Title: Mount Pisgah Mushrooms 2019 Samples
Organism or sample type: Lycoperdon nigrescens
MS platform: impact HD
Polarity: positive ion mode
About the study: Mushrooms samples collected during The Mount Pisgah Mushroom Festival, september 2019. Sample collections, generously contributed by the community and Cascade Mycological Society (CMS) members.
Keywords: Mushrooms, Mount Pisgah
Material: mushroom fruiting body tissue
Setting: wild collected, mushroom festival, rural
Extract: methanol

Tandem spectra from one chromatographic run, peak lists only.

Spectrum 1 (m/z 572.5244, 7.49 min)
282.2670 (100), 554.5110 (56), 264.2538 (52), 300.2787 (37), 555.5163 (24), 265.2392 (18), 283.2733 (17), 301.2821 (15), 536.5031 (9), 135.0957 (9), 272.2445 (7), 252.2528 (7), 284.2789 (6), 556.5178 (6), 570.4848 (5), 572.5174 (5), 570.3351 (5), 317.2021 (5), 318.2827 (5), 254.2687 (5), 518.4843 (5), 537.5032 (4)

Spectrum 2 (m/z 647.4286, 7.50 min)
443.2347 (100), 325.2032 (62), 415.2019 (47), 140.9938 (36), 461.2465 (31), 444.2385 (28), 326.2063 (20), 416.2053 (13), 645.5037 (12), 372.1780 (9), 645.4544 (8), 355.1809 (8), 297.1723 (7), 147.0994 (7), 343.2119 (6), 417.2095 (6), 315.2296 (5), 462.2414 (5), 644.5123 (5), 135.0943 (5), 433.2117 (5), 173.1136 (4)

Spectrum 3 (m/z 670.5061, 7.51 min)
205.1781 (100), 286.2175 (57), 121.0767 (52), 136.1022 (42), 573.4854 (37), 206.1834 (30), 575.5005 (23), 243.1606 (20), 269.2127 (20), 287.2188 (18), 261.2094 (16), 149.1114 (16), 161.1136 (11), 667.4751 (11), 123.0949 (10), 574.4852 (10), 151.0904 (9), 313.2635 (9), 317.2372 (8), 576.5032 (8), 119.0627 (8), 135.0912 (7)

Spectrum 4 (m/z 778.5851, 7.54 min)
778.5845 (100), 184.0547 (1), 496.3127 (1), 655.4955 (1)

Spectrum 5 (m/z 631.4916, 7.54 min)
629.4749 (100), 631.4857 (28), 286.2161 (6), 317.2002 (4), 615.5095 (3), 373.2277 (2), 319.2132 (2), 301.2067 (2), 313.2635 (2), 613.4810 (2), 338.2668 (1), 353.2653 (1), 140.9937 (1), 355.0550 (1), 351.2448 (1), 327.2194 (1), 628.3354 (1), 121.0770 (1), 223.0492 (1)

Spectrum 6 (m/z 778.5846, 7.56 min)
778.5847 (100), 184.0552 (1), 496.3238 (1)

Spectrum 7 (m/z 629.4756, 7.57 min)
629.4760 (100), 317.2003 (7), 373.2292 (2), 318.2003 (1), 286.2202 (1), 339.2813 (1), 615.5035 (1), 313.2617 (1), 374.2299 (1), 327.2343 (1), 337.2660 (1), 109.0756 (1), 411.2473 (1), 351.2533 (1)

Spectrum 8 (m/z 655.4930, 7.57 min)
655.4919 (100), 319.2139 (14), 375.2419 (6), 277.2020 (5), 341.2001 (4), 653.4692 (3), 179.1243 (3), 351.2417 (3), 589.4825 (3), 590.4892 (2), 317.2003 (2), 320.2179 (2), 123.0937 (2), 140.9948 (2), 95.0606 (1), 135.0927 (1), 313.2618 (1), 337.2641 (1), 180.1310 (1), 359.2059 (1), 376.2468 (1), 302.2025 (1)

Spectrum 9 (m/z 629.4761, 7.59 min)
629.4751 (100), 317.1999 (14), 373.2263 (9), 318.2007 (3), 374.2390 (1), 313.2611 (1), 627.5264 (1), 409.2305 (1), 99.0546 (1), 140.9895 (1), 615.4977 (1), 337.2721 (1), 235.1566 (1), 627.4410 (1), 351.2495 (1), 271.2408 (1), 107.0599 (1), 314.2713 (1), 89.0406 (1), 109.0739 (1), 355.1590 (1), 135.0964 (1)

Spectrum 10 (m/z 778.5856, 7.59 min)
778.5836 (100), 184.0553 (39), 162.0634 (13), 775.5972 (13), 643.5281 (10), 775.4523 (7), 677.4793 (7), 355.0640 (7), 284.9999 (6), 597.4943 (6), 387.2086 (6), 656.4870 (6), 678.4722 (6), 717.4399 (6), 388.2108 (6), 776.4593 (5), 776.6716 (5), 620.4739 (5)

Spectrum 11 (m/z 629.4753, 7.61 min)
629.4753 (100), 317.1985 (19), 373.2258 (13), 318.2022 (4), 374.2297 (4), 313.2646 (3), 151.0927 (1), 355.0623 (1), 627.5546 (1), 627.3942 (1), 427.2371 (1), 140.9928 (1), 627.4567 (1), 88.0845 (1), 337.2717 (1), 339.2812 (1), 626.4308 (1), 121.0782 (1), 123.0932 (1), 329.1469 (1), 251.1155 (1), 259.1882 (1)

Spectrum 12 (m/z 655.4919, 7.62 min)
655.4924 (100), 317.1970 (16), 596.5018 (11), 308.2501 (9), 179.1252 (9), 589.4794 (8), 319.2153 (8), 313.2615 (8), 351.2401 (7), 145.0419 (5), 251.2220 (5), 280.2512 (5), 337.2643 (4), 413.2946 (4), 597.5135 (4), 373.2305 (4), 395.2820 (4), 318.1989 (4), 590.4825 (4), 111.0931 (3), 277.2005 (3), 121.0776 (3)

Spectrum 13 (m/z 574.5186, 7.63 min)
276.2562 (100), 277.2601 (27), 294.2665 (13), 556.5066 (6), 259.2269 (5), 147.0940 (4), 557.5094 (4), 538.4902 (4), 133.0772 (4), 105.0441 (3), 263.2234 (3), 135.0934 (3), 121.0769 (3), 295.2705 (3), 161.1129 (3), 96.0544 (3), 376.3107 (3), 123.0933 (2), 264.2581 (2), 278.2624 (2), 97.0749 (2), 107.0602 (2)

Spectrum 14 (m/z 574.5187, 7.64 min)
276.2557 (100), 277.2594 (25), 294.2694 (10), 259.2284 (9), 133.0767 (5), 556.5107 (5), 264.2540 (5), 96.0546 (5), 147.0988 (4), 81.0423 (4), 376.3155 (3), 260.2315 (3), 108.0564 (3), 317.1961 (3), 135.0924 (3), 161.1118 (2), 105.0435 (2), 109.0758 (2), 263.2222 (2), 295.2714 (2), 107.0630 (2), 278.2638 (2)

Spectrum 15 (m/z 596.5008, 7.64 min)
596.4982 (100), 593.4619 (4), 593.5120 (4), 310.3001 (4), 593.2848 (3), 339.1802 (3), 183.0405 (3), 159.1016 (3)

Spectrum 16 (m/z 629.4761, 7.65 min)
629.4746 (100), 317.1989 (17), 318.2017 (3), 627.5002 (3), 373.2163 (3), 313.2601 (2), 255.1153 (2), 627.4229 (2), 109.0767 (2), 451.2729 (2)

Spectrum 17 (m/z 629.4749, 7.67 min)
629.4744 (100), 317.1985 (36), 373.2262 (17), 318.2008 (9), 627.4439 (7), 627.3515 (7), 374.2290 (5), 355.0627 (5), 271.2275 (5), 195.0813 (5), 313.2609 (4), 327.2295 (4), 441.2452 (4), 626.4785 (4), 356.0751 (3), 627.5263 (3)

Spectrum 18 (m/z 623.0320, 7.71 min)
623.0306 (100), 540.0034 (81), 477.9842 (20), 393.9628 (19), 455.9828 (17), 558.0198 (15), 475.9934 (13), 541.0047 (9), 351.9524 (9), 413.9700 (8), 331.9442 (7), 415.9657 (7), 620.5406 (5), 125.9692 (5), 621.5094 (4), 395.9576 (4), 289.9314 (4), 620.4335 (4), 290.9132 (4), 353.9466 (4), 311.9341 (4), 478.9763 (4)

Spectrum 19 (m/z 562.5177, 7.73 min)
264.2558 (100), 265.2587 (23), 282.2673 (17), 252.2533 (12), 544.5118 (5), 283.2715 (5), 559.5172 (3), 253.2596 (2), 266.2612 (2), 559.4707 (2), 559.4310 (2), 82.0358 (2), 545.5212 (2), 121.0797 (1), 560.5246 (1), 310.2986 (1)

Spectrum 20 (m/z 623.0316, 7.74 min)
623.0319 (100), 540.0063 (97), 477.9840 (24), 558.0139 (19), 475.9934 (19), 413.9702 (11), 455.9828 (11), 351.9500 (10), 415.9685 (10), 621.4091 (10), 393.9629 (10), 541.0113 (9), 289.9310 (7), 290.9153 (6), 329.9537 (6), 331.9433 (6), 395.9557 (6), 416.9640 (6), 373.9550 (5), 559.0135 (5), 269.9256 (5), 321.1768 (5)

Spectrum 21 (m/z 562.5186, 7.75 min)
264.2559 (100), 282.2665 (19), 265.2590 (16), 252.2542 (14), 283.2706 (4), 560.5121 (2), 266.2639 (2), 544.5084 (2), 253.2566 (2), 559.3850 (2), 545.5094 (2), 560.4341 (2), 560.4719 (1), 559.5184 (1)

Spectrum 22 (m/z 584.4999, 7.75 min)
584.4991 (100), 282.2658 (6), 267.1013 (5), 303.2176 (5), 582.2935 (4), 301.2058 (4), 581.2344 (4)

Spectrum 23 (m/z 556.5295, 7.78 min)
264.2555 (100), 282.2679 (35), 252.2560 (24), 300.2769 (16), 538.5148 (15), 265.2552 (14), 539.5164 (7), 301.2804 (7), 518.4882 (5), 520.5104 (5), 95.0591 (5), 536.4932 (4), 83.0675 (4), 318.2939 (4), 256.2517 (3), 540.5278 (3), 319.2929 (3), 270.2646 (3), 266.2369 (3), 111.0915 (3), 183.0428 (2), 553.3823 (2)

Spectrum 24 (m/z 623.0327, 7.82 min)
623.0300 (100), 540.0025 (70), 558.0192 (25), 477.9843 (24), 475.9854 (17), 393.9630 (16), 541.0063 (12), 415.9696 (10), 621.4271 (9), 331.9480 (9), 455.9843 (8), 289.9337 (7), 370.2244 (7), 291.9274 (6), 559.0195 (6), 351.9499 (6), 373.9513 (5), 619.5106 (5), 287.9380 (5), 457.9693 (5), 269.9255 (5), 329.9600 (5)

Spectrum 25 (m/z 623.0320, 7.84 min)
623.0302 (100), 540.0028 (87), 477.9866 (46), 393.9609 (26), 475.9883 (19), 558.0110 (18), 413.9723 (15), 541.0084 (15), 455.9872 (14), 415.9677 (12), 621.4127 (11), 457.9699 (9), 351.9541 (8), 289.9282 (8), 331.9449 (8), 269.9234 (7), 336.9379 (7), 353.9464 (6), 619.5391 (6), 621.5070 (6), 493.9990 (6), 290.9259 (6)

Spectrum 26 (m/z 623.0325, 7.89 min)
623.0306 (100), 540.0045 (69), 477.9896 (34), 558.0170 (20), 475.9834 (13), 621.4258 (13), 455.9823 (12), 351.9495 (10), 541.0033 (9), 393.9663 (9), 413.9691 (8), 415.9693 (8), 331.9534 (7), 457.9945 (6), 478.9749 (6), 395.9568 (6), 621.3644 (5), 289.1679 (5), 269.9224 (5), 602.2151 (5), 621.5225 (4), 289.9325 (4)

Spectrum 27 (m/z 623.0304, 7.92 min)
623.0302 (100), 540.0032 (63), 477.9857 (23), 558.0121 (20), 455.9782 (18), 393.9666 (15), 475.9869 (9), 413.9692 (9), 351.9499 (9), 541.0129 (8), 621.4106 (8), 620.4742 (7), 167.9814 (6), 559.0223 (6), 549.4269 (5), 289.9319 (5), 269.9247 (5), 333.9342 (5), 619.4401 (5), 289.1683 (4), 620.3992 (4), 620.5620 (4)

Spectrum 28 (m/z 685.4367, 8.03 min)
685.4370 (100), 625.4760 (17), 622.5251 (15), 82.9172 (10), 280.2525 (7), 683.5428 (7), 137.0354 (6), 158.1083 (6)

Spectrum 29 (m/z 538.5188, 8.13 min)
264.2562 (100), 282.2675 (17), 265.2596 (16), 252.2532 (8), 283.2692 (5), 520.5058 (3), 266.2599 (2), 281.2817 (2), 81.0419 (2), 121.0768 (2), 536.6130 (2), 253.2532 (2), 264.2022 (2), 262.2368 (2), 257.2626 (1), 365.1598 (1), 299.2893 (1), 395.2440 (1)

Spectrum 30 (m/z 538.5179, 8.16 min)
264.2557 (100), 265.2593 (18), 282.2661 (16), 252.2560 (12), 253.2584 (3), 520.5066 (3), 283.2728 (2), 499.2733 (2), 128.0601 (2), 256.2545 (1), 502.4930 (1), 535.3149 (1), 266.2612 (1), 235.1145 (1), 157.0785 (1), 93.0442 (1), 195.0788 (1), 500.2773 (1), 536.5750 (1)

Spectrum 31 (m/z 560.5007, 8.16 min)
560.4998 (100), 264.2549 (14), 557.4738 (6), 335.1803 (5)

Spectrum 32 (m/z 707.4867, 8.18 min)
639.4967 (100), 640.5027 (44), 641.4998 (17), 607.3914 (8), 551.3221 (6), 496.2564 (4), 495.2660 (3), 377.3077 (3), 552.3312 (3), 705.5197 (3), 664.4617 (3), 705.4243 (3), 707.4916 (2), 704.4071 (2), 135.0953 (2)

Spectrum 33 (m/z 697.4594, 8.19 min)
639.4973 (100), 640.4994 (39), 575.5040 (28), 598.4860 (28), 597.4877 (26), 695.4584 (16), 80.9186 (14), 601.5277 (14), 82.9165 (11), 576.5076 (11), 120.9429 (9), 109.0783 (9), 694.4769 (6), 245.2113 (6), 263.2221 (5), 599.4880 (5), 641.5071 (5), 614.4898 (5)

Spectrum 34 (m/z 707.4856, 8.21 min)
639.4952 (100), 640.5009 (45), 641.5024 (11), 607.3924 (5), 663.4564 (4), 551.3315 (3), 325.2025 (3), 642.5169 (2), 573.4893 (2), 639.5804 (2), 704.5145 (2), 704.5866 (2), 639.4375 (2), 595.4954 (2), 705.5001 (2), 705.5735 (1)

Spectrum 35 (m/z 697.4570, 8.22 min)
639.4974 (100), 80.9208 (32), 640.5036 (31), 597.4861 (29), 575.5042 (18), 598.4847 (15), 695.4832 (13), 695.4606 (11), 641.5084 (10), 237.0933 (8), 82.9159 (6), 97.0753 (6), 149.1105 (6), 263.2355 (5), 599.5040 (5)

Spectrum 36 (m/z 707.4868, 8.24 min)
639.4966 (100), 640.4997 (45), 641.5034 (10), 325.2029 (4), 607.3879 (3), 551.3268 (3), 707.4885 (2), 496.2672 (2), 495.2602 (2), 90.9483 (2), 663.4554 (2), 552.3356 (2), 642.5096 (2)

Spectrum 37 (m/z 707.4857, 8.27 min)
639.4960 (100), 640.5017 (45), 641.5029 (11), 90.9497 (7), 551.3342 (5), 325.1998 (5), 495.2643 (3), 607.3817 (3), 639.4326 (3), 663.4639 (3), 552.3277 (2), 642.5095 (2)

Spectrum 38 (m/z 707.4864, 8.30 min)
639.4957 (100), 640.4979 (44), 641.4973 (10), 705.5917 (5), 607.3907 (5), 551.3242 (5), 337.2646 (5), 90.9496 (4), 663.4542 (3), 359.2487 (3), 608.3886 (3), 664.4622 (2), 495.2599 (2), 497.3124 (2)

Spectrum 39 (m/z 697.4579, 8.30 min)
639.4947 (100), 80.9201 (30), 640.4999 (29), 597.4849 (27), 697.4487 (23), 575.5031 (13), 601.5154 (11), 695.4500 (10), 599.5004 (10), 82.9171 (9), 576.5111 (7), 95.0599 (7), 641.4966 (6), 359.2494 (6), 133.9555 (5)

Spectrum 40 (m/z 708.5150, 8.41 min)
607.3914 (100), 551.3267 (98), 663.4534 (68), 495.2616 (65), 664.4595 (42), 608.3978 (38), 552.3288 (27), 496.2682 (18), 439.1973 (17), 665.4617 (9), 609.4005 (8), 639.5059 (5), 497.2674 (5), 440.2051 (4), 553.3251 (4), 383.1353 (4), 613.4766 (3), 597.4758 (3), 551.2584 (2), 277.2135 (2), 363.1566 (2), 553.3717 (2)

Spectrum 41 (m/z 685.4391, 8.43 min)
685.4388 (100), 685.3345 (1), 685.6106 (1)

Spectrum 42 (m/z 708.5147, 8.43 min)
607.3926 (100), 551.3283 (96), 495.2623 (79), 663.4536 (71), 664.4590 (49), 608.3947 (40), 552.3336 (37), 496.2676 (20), 665.4635 (13), 439.1995 (11), 609.3997 (10), 553.3343 (7), 497.2750 (4), 639.5007 (3), 440.1992 (3), 708.5158 (2), 613.4733 (2), 666.4611 (2), 498.2757 (1), 610.4056 (1), 551.2165 (1), 383.1332 (1)

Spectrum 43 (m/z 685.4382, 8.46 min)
685.4385 (100)

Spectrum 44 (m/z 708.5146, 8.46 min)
551.3268 (100), 663.4546 (96), 495.2633 (95), 607.3928 (93), 664.4594 (43), 608.3956 (43), 552.3302 (37), 496.2666 (31), 439.1978 (14), 665.4622 (13), 609.4022 (8), 553.3304 (8), 497.2722 (5), 440.2032 (5), 554.3407 (2), 383.1396 (2), 708.5133 (2), 610.3997 (2), 666.4622 (1), 495.3396 (1)

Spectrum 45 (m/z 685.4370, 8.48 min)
685.4369 (100)

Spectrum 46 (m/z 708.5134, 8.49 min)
551.3268 (100), 607.3893 (91), 663.4532 (76), 495.2626 (71), 608.3934 (45), 664.4572 (43), 552.3296 (34), 496.2653 (25), 439.1976 (13), 609.3978 (8), 665.4606 (8), 553.3338 (8), 497.2691 (4), 708.5128 (3), 440.2018 (3), 666.4685 (2), 610.3990 (1), 383.1386 (1)

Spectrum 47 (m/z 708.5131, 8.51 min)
551.3272 (100), 607.3903 (97), 495.2623 (94), 663.4537 (79), 608.3937 (44), 552.3292 (40), 664.4586 (36), 496.2658 (30), 439.1986 (16), 609.3970 (9), 665.4633 (8), 553.3330 (7), 497.2674 (6), 440.2008 (4), 383.1326 (2), 708.5115 (2), 441.2045 (1)

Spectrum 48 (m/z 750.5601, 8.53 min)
607.3887 (100), 663.4537 (94), 551.3256 (73), 495.2605 (57), 88.0853 (57), 664.4579 (39), 552.3313 (36), 608.3962 (34), 86.0693 (27), 685.4419 (26), 496.2602 (22), 665.4723 (10), 609.3990 (7), 686.4305 (6), 747.5424 (5), 687.4443 (5), 691.5799 (5), 439.1936 (4), 747.4922 (4), 619.4614 (4), 175.0161 (4), 748.5615 (4)

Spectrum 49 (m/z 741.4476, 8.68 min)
741.4457 (100), 461.1992 (42), 615.4919 (20), 739.4231 (13), 738.6254 (8), 124.9141 (7), 489.3631 (7), 739.6385 (5), 474.3762 (5), 640.4914 (5), 142.9303 (4), 616.4979 (4), 462.1867 (3), 738.5062 (3), 600.4985 (3)

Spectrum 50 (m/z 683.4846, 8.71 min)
615.4956 (100), 616.4987 (34), 617.5057 (7), 495.2543 (4), 585.4843 (3), 90.9499 (3), 663.4540 (3), 680.4634 (3), 618.5096 (2), 615.1992 (2)

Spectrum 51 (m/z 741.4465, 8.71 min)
741.4459 (100), 461.1988 (40), 615.4956 (16), 124.9136 (10), 462.2026 (10), 616.4894 (8), 738.6235 (8), 739.6391 (8), 617.4959 (5), 463.2079 (3), 474.3827 (3), 739.4446 (2), 599.5125 (2)

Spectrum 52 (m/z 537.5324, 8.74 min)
282.2665 (100), 283.2705 (20), 281.2829 (17), 299.2940 (17), 300.2941 (6), 284.2741 (3), 537.5303 (3), 254.2343 (2), 256.2491 (1), 301.3035 (1)

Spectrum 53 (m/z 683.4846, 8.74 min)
615.4954 (100), 616.4976 (42), 617.4993 (8), 495.2529 (5), 585.4866 (4), 551.3290 (4), 607.3967 (4), 681.5323 (4)

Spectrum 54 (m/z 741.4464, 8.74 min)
741.4459 (100), 461.2001 (35), 462.2033 (10), 142.9267 (7), 124.9138 (5), 738.6269 (3), 615.4940 (3), 739.4807 (2), 739.6207 (2), 616.5082 (2), 463.2086 (1), 739.4275 (1), 128.0633 (1), 237.0996 (1), 459.1844 (1)

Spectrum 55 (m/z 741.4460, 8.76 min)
741.4465 (100), 461.2001 (38), 462.2063 (10), 142.9270 (7), 124.9131 (6), 615.4981 (6), 463.2104 (3), 738.6207 (2), 739.4114 (2), 739.6284 (2), 599.5021 (2), 128.0592 (2), 738.5117 (1), 639.4922 (1), 209.0725 (1), 463.2798 (1)

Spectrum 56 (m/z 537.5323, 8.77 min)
282.2670 (100), 281.2828 (23), 283.2710 (22), 299.2946 (17), 300.2939 (5), 256.2485 (5), 284.2803 (4), 264.2537 (4), 534.3674 (3), 534.3135 (3), 128.0581 (3), 311.2874 (3)

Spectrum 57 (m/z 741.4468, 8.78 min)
741.4467 (100), 461.2010 (42), 462.2039 (13), 124.9136 (8), 142.9279 (4), 463.2088 (3), 615.4970 (3), 739.4355 (2), 599.5034 (2), 738.6281 (1), 489.3456 (1), 461.1471 (1), 474.3743 (1), 739.6165 (1), 251.1129 (1), 464.2106 (1), 236.1388 (1), 639.4955 (1)

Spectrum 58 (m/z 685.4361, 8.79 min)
685.4370 (100), 615.4973 (56), 616.4987 (22), 617.4962 (5), 573.4901 (4), 683.5123 (3), 585.4949 (3), 282.2722 (3), 187.0805 (3)

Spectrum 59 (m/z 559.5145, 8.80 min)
559.5143 (100), 557.3309 (4)

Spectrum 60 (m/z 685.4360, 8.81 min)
685.4364 (100), 615.4978 (75), 616.4988 (37), 683.6348 (6), 617.5090 (5), 303.2177 (4), 90.9499 (4), 618.4952 (4), 681.2197 (3)

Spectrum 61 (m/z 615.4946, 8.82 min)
615.4976 (100), 615.5782 (13), 614.5480 (5)

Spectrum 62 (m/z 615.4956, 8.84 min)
615.4979 (100), 337.2668 (6), 359.2500 (3), 613.5319 (3)

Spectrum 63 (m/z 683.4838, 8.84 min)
615.4975 (100), 616.4975 (42), 617.5038 (12), 337.2685 (6), 495.2614 (5), 109.0752 (4), 618.5060 (4)
